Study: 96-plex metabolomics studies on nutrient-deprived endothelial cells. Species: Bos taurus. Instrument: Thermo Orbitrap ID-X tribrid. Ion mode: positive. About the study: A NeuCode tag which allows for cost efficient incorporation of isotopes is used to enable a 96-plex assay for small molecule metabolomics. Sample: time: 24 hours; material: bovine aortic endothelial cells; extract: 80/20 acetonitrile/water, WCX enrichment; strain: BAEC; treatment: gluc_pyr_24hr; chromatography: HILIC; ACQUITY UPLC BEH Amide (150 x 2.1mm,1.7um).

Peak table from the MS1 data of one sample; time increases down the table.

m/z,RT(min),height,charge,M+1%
296.287,8.24,2.7e5,-,-
300.273,8.24,1.3e5,-,-
298.361,8.24,1.1e5,-,-
242.249,8.26,1.0e6,-,-
248.295,8.26,8.9e5,-,-
247.287,8.26,2.4e5,-,-
248.270,8.26,1.4e5,-,-
243.246,8.26,1.3e5,-,-
209.205,8.26,3.2e5,-,-
212.121,8.26,1.5e5,-,-
211.227,8.26,1.3e5,-,-
216.254,8.26,1.3e5,-,-
295.316,8.27,1.5e5,-,-
242.240,8.29,6.1e5,-,-
251.311,8.29,2.8e5,-,-
217.151,8.29,5.9e5,-,-
209.228,8.29,4.8e5,-,-
209.219,8.29,4.3e5,-,-
209.223,8.29,3.8e5,-,-
213.202,8.29,3.1e5,-,-
208.216,8.29,1.8e5,-,-
208.229,8.29,1.3e5,-,-
298.340,8.29,5.4e5,-,-
293.316,8.29,1.7e5,-,-
246.265,8.31,4.7e5,-,-
242.270,8.31,4.4e5,-,-
244.277,8.31,4.4e5,-,-
243.300,8.31,2.1e5,-,-
244.255,8.31,2.1e5,-,-
244.291,8.31,1.3e5,-,-
216.141,8.31,7.2e5,1,9
212.199,8.31,4.3e5,-,-
212.241,8.31,3.7e5,-,-
211.235,8.31,3.4e5,-,-
212.238,8.31,2.6e5,-,-
208.220,8.31,2.4e5,-,-
209.130,8.31,2.3e5,-,-
214.259,8.31,2.0e5,-,-
213.244,8.31,1.9e5,-,-
207.210,8.31,1.7e5,-,-
